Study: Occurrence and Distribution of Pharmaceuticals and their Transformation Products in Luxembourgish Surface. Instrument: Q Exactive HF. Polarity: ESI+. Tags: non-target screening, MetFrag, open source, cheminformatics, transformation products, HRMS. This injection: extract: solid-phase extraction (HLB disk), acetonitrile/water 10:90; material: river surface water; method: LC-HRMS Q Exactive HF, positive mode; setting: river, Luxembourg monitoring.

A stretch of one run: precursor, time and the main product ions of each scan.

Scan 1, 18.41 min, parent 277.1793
Low: m/z 85.0284; 121.0647; 133.0648; 217.1224
Mid: m/z 59.0493; 135.0803; 161.0597; 165.0547; 177.1273; 179.1070; 217.1589; 231.1745; 259.1673; 259.1830
High: m/z 57.0701; 161.0962; 163.0754; 175.1119; 203.1068; 219.1379; 221.1172; 277.1779

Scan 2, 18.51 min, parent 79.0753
Low: m/z 62.9901; 65.0034
Mid: m/z 62.0187
High: m/z 61.0108; 63.9979

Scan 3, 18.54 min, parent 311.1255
Low: m/z 62.9817; 81.0699; 95.0855; 109.1013; 133.1012; 149.0599; 160.9491; 207.1745; 208.0977; 208.1089; 223.0749; 229.1562; 251.0705; 251.1796; 265.1585; 265.1940; 267.1743; 283.1689; 293.1547; 293.1900
High: m/z 142.9386; 311.1262

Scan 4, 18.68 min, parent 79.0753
Low: m/z 62.9900
Mid: m/z 62.0187
High: m/z 61.0108; 63.9979

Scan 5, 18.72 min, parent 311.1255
Low: m/z 62.9818; 81.0699; 95.0856; 109.1012; 119.0854; 123.1169; 133.1010; 135.1166; 160.9491; 208.1087; 211.1484; 213.2402; 223.1483; 229.1563; 237.1636; 251.1795; 265.1588; 265.1943; 293.1533; 293.1905
High: m/z 142.9386; 311.1261

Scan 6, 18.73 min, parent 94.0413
Low: m/z 53.0387; 55.0180; 65.0386
Mid: m/z 66.0465
High: m/z 94.0414

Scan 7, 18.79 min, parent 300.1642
Low: m/z 59.9734; 91.0543; 96.9554; 150.0914; 173.1325; 234.9198; 244.1416; 268.1411; 282.1572
Mid: m/z 184.0164; 208.9451; 240.0281; 254.1983; 282.1852; 283.1723; 300.1652
High: m/z 227.0581

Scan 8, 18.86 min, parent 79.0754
Low: m/z 62.9900
Mid: m/z 62.0187
High: m/z 61.0108; 63.9979

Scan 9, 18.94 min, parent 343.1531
Low: m/z 62.9820; 81.0700; 95.0857; 107.0859; 109.1016; 119.0860; 121.1015; 131.0857; 133.1016; 142.9390; 161.1328; 171.1174; 213.2625; 283.1692; 297.1857; 297.2225; 311.1269; 325.1798
Mid: m/z 105.0336; 325.2169
High: m/z 163.0754; 240.2321

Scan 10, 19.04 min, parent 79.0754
Low: m/z 62.9900
Mid: m/z 62.0186
High: m/z 61.0108; 63.9979

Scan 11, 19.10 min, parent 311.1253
Low: m/z 81.0698; 83.0855; 93.0700; 95.0856; 109.1012; 123.1170; 133.1014; 160.9495; 161.0968; 191.1428; 201.1639; 209.2190; 229.1555; 237.1118; 251.1797; 265.1590; 265.1946; 293.1537; 293.1900
Mid: m/z 145.0648
High: m/z 142.9386; 311.1262

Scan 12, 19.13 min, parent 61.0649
Low: m/z 61.0871
Mid: m/z 61.0398
High: m/z 61.0650

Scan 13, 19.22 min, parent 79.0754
Low: m/z 58.0685; 62.9901; 69.0607
Mid: m/z 62.0187
High: m/z 61.0108; 63.9979

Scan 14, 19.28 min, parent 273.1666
Low: m/z 95.0854; 147.1171; 171.1170; 173.1325; 199.1480; 208.0877; 213.1640; 227.1792; 245.1900; 255.2097
Mid: m/z 255.1741
High: m/z 273.1670

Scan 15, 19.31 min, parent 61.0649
Low: m/z 61.0871
Mid: m/z 61.0398
High: m/z 61.0650

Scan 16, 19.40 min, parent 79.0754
Low: m/z 62.9901
Mid: m/z 62.0186
High: m/z 61.0108; 63.9979

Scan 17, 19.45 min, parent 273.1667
Low: m/z 175.1119; 227.1794
High: m/z 255.1741; 273.1682

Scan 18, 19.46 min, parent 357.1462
Low: m/z 53.0592; 90.9771; 95.0857; 107.0856; 109.1013; 121.1013; 125.9343; 133.1013; 135.1171; 145.1013; 147.1165; 161.1326; 187.1482; 289.1181; 311.2000; 313.2142; 321.2198; 339.1381; 339.1930; 339.2319; 339.2678
High: m/z 357.1469

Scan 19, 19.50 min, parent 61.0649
Low: m/z 61.0871
Mid: m/z 61.0398
High: m/z 61.0649

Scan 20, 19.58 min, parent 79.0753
Low: m/z 62.9899; 74.0960
Mid: m/z 62.0186
High: m/z 61.0108; 63.9979

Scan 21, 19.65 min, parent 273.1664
Low: m/z 57.0701; 61.0286; 90.9768; 139.0025; 157.0132; 157.1013; 208.0922; 245.1903; 255.2105
Mid: m/z 129.0183; 227.1794; 255.1741
High: m/z 273.1670

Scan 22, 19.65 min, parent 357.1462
Low: m/z 62.9818; 107.0852; 109.1012; 115.9908; 135.0807; 146.8338; 160.8325; 177.0912; 178.0943; 281.0411; 289.1171; 339.1936; 339.2311
High: m/z 357.1467

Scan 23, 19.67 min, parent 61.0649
Low: m/z 61.0871
Mid: m/z 61.0398
High: m/z 61.0650

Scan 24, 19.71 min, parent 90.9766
Mid: m/z 60.9897
High: m/z 65.0387

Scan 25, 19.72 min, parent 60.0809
Mid: m/z 60.0558
High: m/z 60.0446; 60.0809

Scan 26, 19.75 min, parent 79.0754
Low: m/z 53.9368; 62.9901
Mid: m/z 62.0186
High: m/z 61.0108; 63.9979

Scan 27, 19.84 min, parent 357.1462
Low: m/z 53.8923; 54.0839; 95.0854; 107.0859; 109.1012; 115.9545; 121.1010; 123.1166; 135.1165; 141.8848; 147.1168; 187.1484; 239.0168; 247.1695; 325.1774; 339.1924; 339.2307; 339.2675
High: m/z 357.1469

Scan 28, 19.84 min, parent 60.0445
Mid: m/z 60.0446; 60.0558
High: m/z 60.0810

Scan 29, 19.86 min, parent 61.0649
Mid: m/z 61.0398; 61.0843
High: m/z 61.0650

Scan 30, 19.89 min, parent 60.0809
Mid: m/z 60.0446; 60.0558
High: m/z 60.0809

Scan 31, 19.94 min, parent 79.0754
Low: m/z 51.9711; 53.9401; 62.9899
Mid: m/z 62.0187
High: m/z 61.0108; 63.9979

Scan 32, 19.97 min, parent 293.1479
Low: m/z 55.0544; 69.0701; 79.0546; 81.0700; 83.0854; 93.0698; 95.0856; 97.1013; 109.1012; 133.1013; 156.9544; 163.1487; 205.8558; 212.1385; 257.2263; 261.1842; 275.1431; 275.2368
High: m/z 293.1494

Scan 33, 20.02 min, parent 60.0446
Mid: m/z 60.0446; 60.0558
High: m/z 60.0809

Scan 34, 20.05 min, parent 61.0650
Mid: m/z 61.0398; 61.0843
High: m/z 61.0650

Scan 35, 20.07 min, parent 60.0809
Mid: m/z 60.0446; 60.0558
High: m/z 60.0809

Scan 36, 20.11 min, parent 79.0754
Low: m/z 62.9901
Mid: m/z 62.0186
High: m/z 61.0108; 63.9979

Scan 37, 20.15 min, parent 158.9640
Low: m/z 98.9842; 112.9563; 114.0549; 114.0663; 117.0699; 131.9540; 141.0656
Mid: m/z 131.0856; 131.1179
High: m/z 90.9767

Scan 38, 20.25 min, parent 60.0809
Mid: m/z 60.0446; 60.0558
High: m/z 60.0809

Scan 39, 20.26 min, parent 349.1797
Low: m/z 57.0702; 59.0495; 71.0856; 103.8600; 123.1169; 133.0861; 137.1328; 144.0270; 205.0021; 272.9830
Mid: m/z 89.0598
High: m/z 349.1825

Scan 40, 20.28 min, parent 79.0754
Low: m/z 62.9901
Mid: m/z 62.0186
High: m/z 61.0108; 63.9979

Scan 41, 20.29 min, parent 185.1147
Low: m/z 78.9055; 103.1030; 124.9543; 157.1016; 170.1091
Mid: m/z 143.0857
High: m/z 185.1151

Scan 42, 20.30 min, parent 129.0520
High: m/z 61.9574; 73.0818; 101.1074; 112.0757; 129.0523

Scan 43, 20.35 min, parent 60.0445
Mid: m/z 60.0446; 60.0558
High: m/z 60.0809

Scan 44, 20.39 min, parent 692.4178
Low: m/z 57.0701; 163.1118; 216.9225; 226.9514; 345.1001
Mid: m/z 205.1224; 219.1743; 297.1117; 303.0893
High: m/z 107.0492; 149.0598; 451.1419

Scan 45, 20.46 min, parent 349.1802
Low: m/z 85.1013; 162.9687; 169.1572; 208.2264; 251.2135
High: m/z 349.1826

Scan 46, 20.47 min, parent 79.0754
Low: m/z 62.9901; 71.0678
Mid: m/z 62.0186
High: m/z 61.0108; 63.9979

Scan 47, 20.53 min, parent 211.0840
Mid: m/z 54.9688; 98.9841; 105.0629; 155.0853; 207.8512
High: m/z 211.0844

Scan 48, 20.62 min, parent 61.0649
Low: m/z 51.9233
High: m/z 61.0650

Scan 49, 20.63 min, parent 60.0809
Mid: m/z 60.0446; 60.0558
High: m/z 60.0809

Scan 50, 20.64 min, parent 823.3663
Low: m/z 58.0732; 136.8177; 198.9683; 210.9120; 316.2748; 329.0830; 342.3309; 347.2153; 501.8340; 608.1684
Mid: m/z 89.0597; 487.2131; 489.2449; 525.3408; 529.2624
High: m/z 687.3918

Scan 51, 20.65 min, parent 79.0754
Low: m/z 69.9603; 72.8847
Mid: m/z 62.0186; 62.9900
High: m/z 61.0108; 63.9979

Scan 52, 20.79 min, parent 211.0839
Mid: m/z 211.1101; 211.1317; 211.1471; 211.1683
High: m/z 211.0843

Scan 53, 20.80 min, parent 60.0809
Mid: m/z 60.0446; 60.0558
High: m/z 60.0809

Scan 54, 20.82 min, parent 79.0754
Low: m/z 62.9899
Mid: m/z 62.0186
High: m/z 61.0108; 63.9979

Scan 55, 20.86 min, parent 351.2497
Mid: m/z 54.9462; 57.0700; 83.0855; 85.1015; 89.0598; 112.0991; 142.9388; 212.1425; 268.9496; 275.0066; 283.0947; 336.9538
High: m/z 351.2505

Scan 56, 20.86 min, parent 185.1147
Low: m/z 56.9512; 133.1777
High: m/z 185.1150

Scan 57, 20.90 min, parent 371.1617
Low: m/z 69.9954; 73.0467; 89.0596; 91.0574; 105.0730; 133.0856; 142.9387; 159.1703; 241.9064; 285.0090; 299.1372; 301.6922; 315.3353; 329.1942; 343.7128
High: m/z 371.1622

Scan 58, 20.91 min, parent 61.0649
Mid: m/z 61.0398; 61.0843
High: m/z 61.0650

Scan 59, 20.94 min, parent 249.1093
Low: m/z 118.0779; 133.1014; 150.0677; 160.1247; 176.1196; 179.1067; 189.1274; 189.1638; 191.1429; 231.1742
Mid: m/z 161.0961
High: m/z 249.1096

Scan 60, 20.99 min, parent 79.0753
Low: m/z 62.9900
Mid: m/z 62.0186
High: m/z 61.0108; 63.9979
